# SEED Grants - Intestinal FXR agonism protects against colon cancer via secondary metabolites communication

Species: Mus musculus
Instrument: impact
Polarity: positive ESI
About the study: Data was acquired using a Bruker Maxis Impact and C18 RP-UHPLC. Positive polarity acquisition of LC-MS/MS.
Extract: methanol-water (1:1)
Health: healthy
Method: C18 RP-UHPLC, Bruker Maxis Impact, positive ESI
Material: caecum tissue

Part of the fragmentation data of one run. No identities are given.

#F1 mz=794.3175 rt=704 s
<m_z>738.507 737.505 679.455 670.460 641.434 621.411 612.907 583.891 583.390 563.377 525.353 505.336 467.307 447.292 438.285 389.251 291.216 233.175 186.121 175.132 117.091 115.073</m_z>
<intensity>45 57 80 43 35 68 33 35 48 64 59 83 74 73 65 55 30 91 49 100 68 39</intensity>

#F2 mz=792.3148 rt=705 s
<m_z>738.513 737.500 699.473 679.455 641.439 621.419 612.918 612.412 563.385 554.380 525.348 505.337 496.323 467.310 447.292 438.290 389.252 371.242 291.219 233.173 175.133 117.091</m_z>
<intensity>26 43 38 34 28 60 27 31 45 25 46 71 29 29 70 29 39 24 31 100 84 66</intensity>

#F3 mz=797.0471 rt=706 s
<m_z>797.042 795.537 782.783 782.543 782.285 737.500 679.460 621.419 583.394 554.370 525.849 525.350 505.337 496.326 454.961 447.293 409.267 313.199 233.175 186.124 175.132 117.090</m_z>
<intensity>100 38 34 46 70 34 31 43 34 37 33 57 59 32 38 40 32 29 29 28 51 52</intensity>

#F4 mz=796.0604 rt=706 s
<m_z>782.541 782.288 782.030 737.504 680.465 679.459 621.420 612.415 583.894 583.391 563.375 554.872 525.352 505.333 496.327 467.310 447.294 438.293 389.250 233.175 175.131 117.091</m_z>
<intensity>74 70 42 70 52 76 50 43 49 40 50 47 42 84 50 50 54 53 69 100 57 64</intensity>

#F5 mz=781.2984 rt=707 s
<m_z>737.502 679.461 670.453 641.433 621.417 612.413 583.395 563.377 554.369 525.851 525.350 505.333 496.330 467.309 447.292 438.287 409.266 389.250 233.174 186.124 175.133 117.091</m_z>
<intensity>87 92 58 55 76 71 89 87 71 55 100 88 80 83 95 70 52 58 59 58 77 84</intensity>

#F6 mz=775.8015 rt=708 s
<m_z>738.501 737.503 680.464 679.458 622.424 621.418 563.377 525.348 505.334 496.332 467.308 447.293 438.290 429.282 389.249 291.216 233.174 186.124 175.133 157.122 117.090 115.074</m_z>
<intensity>15 47 16 39 15 37 48 16 35 16 26 35 14 14 20 25 84 25 100 25 57 20</intensity>

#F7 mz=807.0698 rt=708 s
<m_z>795.549 737.506 679.461 670.459 641.931 641.429 621.420 583.387 563.378 525.349 505.335 496.330 489.327 487.320 438.285 429.279 389.248 371.238 233.175 175.132 117.090 115.075</m_z>
<intensity>35 29 23 39 28 22 33 42 58 35 47 30 27 30 23 23 26 28 61 100 62 38</intensity>

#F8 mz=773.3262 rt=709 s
<m_z>737.512 679.459 641.953 621.418 583.891 563.380 555.372 545.365 505.337 438.297 429.286 380.243 349.255 291.214 233.171 215.155 176.135 175.131 157.120 117.092 115.075 99.080</m_z>
<intensity>31 28 13 44 17 30 14 15 31 14 16 13 19 28 36 13 27 52 17 100 25 18</intensity>

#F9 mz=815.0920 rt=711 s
<m_z>797.557 796.796 796.556 795.531 782.796 782.283 737.494 680.466 679.454 641.435 554.371 535.356 503.324 487.326 467.308 447.295 389.252 291.218 255.161 233.174 175.133 117.090</m_z>
<intensity>18 19 20 20 20 25 23 24 17 17 17 16 19 21 16 26 16 38 28 66 100 49</intensity>

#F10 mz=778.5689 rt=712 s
<m_z>737.501 679.460 670.457 641.433 621.419 612.413 583.390 563.377 554.371 525.353 505.336 496.331 467.306 447.292 438.287 409.265 389.252 233.175 186.123 175.132 117.090 115.076</m_z>
<intensity>64 70 42 62 74 58 50 71 67 70 75 57 55 81 53 56 50 83 39 100 79 39</intensity>

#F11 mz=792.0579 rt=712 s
<m_z>737.497 679.466 670.457 641.432 622.415 621.422 612.916 612.416 583.393 563.376 554.372 525.352 505.337 496.331 447.291 438.288 389.251 233.175 175.133 157.121 117.092 115.076</m_z>
<intensity>39 51 32 39 26 60 25 24 30 47 35 36 39 25 56 40 28 100 65 23 56 29</intensity>

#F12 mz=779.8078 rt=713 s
<m_z>737.501 699.476 679.459 670.455 641.432 621.421 612.414 583.392 563.375 554.369 525.350 505.335 496.330 467.308 447.293 438.287 409.265 389.250 233.175 186.124 175.133 117.091</m_z>
<intensity>82 55 74 59 62 78 74 76 79 77 85 93 77 61 91 75 62 70 94 71 100 88</intensity>

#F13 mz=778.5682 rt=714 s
<m_z>737.499 679.462 641.935 641.435 621.418 612.410 583.393 563.378 554.370 525.351 505.334 496.330 467.308 447.292 438.286 409.266 389.250 291.217 233.175 186.122 175.133 117.090</m_z>
<intensity>62 67 33 51 66 37 53 62 48 73 70 64 53 72 46 44 51 34 79 50 100 77</intensity>

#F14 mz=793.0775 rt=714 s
<m_z>737.499 679.461 641.934 641.429 621.415 612.414 583.392 563.375 554.370 525.349 505.337 496.334 467.307 447.293 389.249 371.241 291.216 233.173 195.150 175.131 157.122 117.090</m_z>
<intensity>60 73 42 47 44 48 47 60 32 46 55 37 43 75 56 36 38 82 29 100 49 68</intensity>

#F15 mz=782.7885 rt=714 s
<m_z>782.789 737.503 728.495 679.459 670.453 641.434 621.417 612.412 583.896 583.389 554.372 525.853 525.350 505.333 496.327 467.306 447.293 438.285 409.268 389.251 380.243 117.091</m_z>
<intensity>70 67 49 67 53 71 66 59 52 82 89 52 100 55 84 59 72 68 68 51 48 52</intensity>

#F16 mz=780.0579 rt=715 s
<m_z>737.502 679.459 670.454 641.938 641.434 621.417 612.412 583.393 563.376 554.369 525.348 505.335 496.329 467.308 447.293 438.288 409.265 389.250 233.174 186.122 175.131 117.091</m_z>
<intensity>81 85 65 57 71 83 72 78 79 84 79 92 100 87 84 84 67 55 87 58 94 98</intensity>

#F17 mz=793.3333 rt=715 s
<m_z>737.502 679.462 670.451 641.432 621.417 612.909 612.410 563.374 554.369 525.855 525.349 505.334 496.329 467.303 447.294 409.266 389.251 233.174 186.123 175.132 157.122 117.090</m_z>
<intensity>77 68 53 67 78 44 65 73 50 47 60 69 43 70 70 45 47 100 49 84 54 78</intensity>

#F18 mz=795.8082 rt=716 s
<m_z>737.504 679.461 641.435 621.419 583.895 583.392 563.375 554.371 525.347 505.335 496.331 467.305 447.293 438.288 409.266 389.252 371.235 291.219 233.173 186.125 175.132 117.091</m_z>
<intensity>63 66 33 45 35 37 62 39 46 46 40 41 65 46 37 53 32 38 100 33 80 79</intensity>

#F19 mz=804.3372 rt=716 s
<m_z>795.536 781.530 737.497 728.488 679.465 641.437 634.421 621.416 563.380 525.849 496.323 467.308 447.294 389.251 291.217 244.166 233.173 215.144 186.124 175.134 157.122 117.090</m_z>
<intensity>36 30 28 35 32 32 50 32 47 43 34 28 40 34 31 39 100 36 34 58 45 59</intensity>

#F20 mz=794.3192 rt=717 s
<m_z>737.507 679.459 670.455 621.423 612.414 583.894 583.389 563.378 554.876 554.373 525.348 505.334 496.326 447.292 438.288 409.266 389.255 291.217 233.175 175.133 117.091 115.075</m_z>
<intensity>49 65 45 63 60 47 47 70 39 63 63 70 54 92 44 44 41 45 89 100 100 45</intensity>

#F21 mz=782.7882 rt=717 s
<m_z>782.789 737.501 699.474 679.459 670.454 641.435 621.416 612.412 583.390 563.377 554.873 554.373 525.854 525.350 505.335 496.329 467.307 447.295 438.285 409.266 389.254 233.175</m_z>
<intensity>100 65 53 52 58 66 58 71 75 63 61 60 52 82 73 90 62 78 88 62 51 51</intensity>

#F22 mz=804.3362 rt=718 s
<m_z>796.548 795.546 723.486 679.459 634.427 621.414 612.413 583.891 563.379 549.360 505.336 489.324 467.310 447.294 438.297 389.254 371.246 291.217 233.173 186.122 175.133 117.090</m_z>
<intensity>25 21 20 24 25 30 25 23 24 25 26 27 20 23 24 39 24 37 56 22 69 100</intensity>

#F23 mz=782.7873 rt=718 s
<m_z>782.789 737.504 699.477 679.460 670.452 641.433 621.417 612.412 583.893 583.391 563.375 554.873 554.373 525.350 505.334 496.834 496.332 467.810 467.308 447.296 438.287 409.268</m_z>
<intensity>100 54 50 50 45 58 41 71 39 53 40 43 63 69 45 46 63 41 55 51 66 56</intensity>

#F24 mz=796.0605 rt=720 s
<m_z>757.517 737.500 679.461 670.450 641.437 621.415 612.915 612.413 583.389 563.378 554.379 525.851 525.354 505.336 496.328 467.306 447.293 438.289 389.252 233.176 175.133 117.091</m_z>
<intensity>44 76 71 48 61 63 55 79 66 51 72 44 75 96 66 76 71 50 72 100 67 91</intensity>

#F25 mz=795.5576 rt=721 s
<m_z>737.502 679.461 670.958 641.437 621.419 612.414 583.895 583.393 563.376 554.875 554.369 525.352 505.335 496.329 473.978 467.310 447.295 438.289 389.254 233.175 175.133 117.090</m_z>
<intensity>68 73 49 67 65 83 82 73 65 52 81 53 83 69 49 67 73 88 68 100 99 83</intensity>

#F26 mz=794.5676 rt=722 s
<m_z>737.503 728.497 679.459 670.452 641.431 612.411 583.894 583.392 563.376 554.871 554.369 525.349 505.333 496.828 496.330 467.308 447.293 438.287 389.251 233.175 175.135 117.091</m_z>
<intensity>68 55 74 58 64 86 59 78 82 52 65 66 97 57 56 57 100 65 55 93 70 67</intensity>

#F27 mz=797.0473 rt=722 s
<m_z>797.046 795.544 737.500 679.462 670.452 641.432 612.915 612.415 583.893 583.394 554.874 525.348 505.333 496.833 496.333 474.312 447.295 438.289 409.266 389.250 175.134 117.091</m_z>
<intensity>100 44 41 34 25 36 29 30 25 31 26 42 29 29 37 26 31 44 28 30 28 32</intensity>

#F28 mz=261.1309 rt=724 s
<m_z>261.131 259.110 244.134 218.140 206.118 195.874 190.102 188.108 177.085 148.084 138.053 137.060 135.097 115.125</m_z>
<intensity>100 5 5 5 5 6 5 5 5 5 5 6 6 7</intensity>

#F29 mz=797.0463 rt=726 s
<m_z>797.047 795.542 782.536 782.288 782.032 737.499 728.996 699.472 670.453 641.937 641.434 612.912 612.411 583.391 554.372 525.849 525.350 496.832 496.329 467.303 454.968 409.266</m_z>
<intensity>100 10 17 17 10 7 7 7 10 7 9 8 8 8 11 7 14 7 9 10 8 11</intensity>

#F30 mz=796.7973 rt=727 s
<m_z>796.796 782.783 782.534 782.287 782.035 729.004 728.496 699.971 699.478 641.435 612.411 583.390 554.374 525.853 525.350 496.330 493.327 473.979 467.310 438.289 409.265 380.246</m_z>
<intensity>100 7 15 22 9 7 5 6 6 5 10 7 6 6 5 8 7 8 8 6 6 6</intensity>

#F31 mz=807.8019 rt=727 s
<m_z>807.805 804.552 793.055 728.487 662.448 612.918 583.391 576.383 554.370 551.695 547.360 525.351 518.339 496.819 493.328 489.321 467.308 460.296 430.910 226.954 200.955 158.968</m_z>
<intensity>100 4 4 4 3 5 3 4 4 3 4 4 3 3 3 3 3 3 4 11 3 3</intensity>

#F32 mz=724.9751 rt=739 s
<m_z>724.976 713.953 712.958 711.962 704.966 703.961 702.963 701.961 685.953 684.952 683.951 681.954 665.949 663.946 661.957 639.959 637.944 602.024 582.016 537.917</m_z>
<intensity>6 6 5 14 6 43 19 100 5 3 25 10 3 5 2 3 4 7 14 2</intensity>

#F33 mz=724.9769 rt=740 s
<m_z>713.964 711.955 704.964 703.959 702.966 701.962 685.945 684.956 683.949 681.958 665.948 637.939 602.018 582.019 562.003</m_z>
<intensity>4 11 3 32 12 100 5 4 16 7 2 2 6 7 3</intensity>
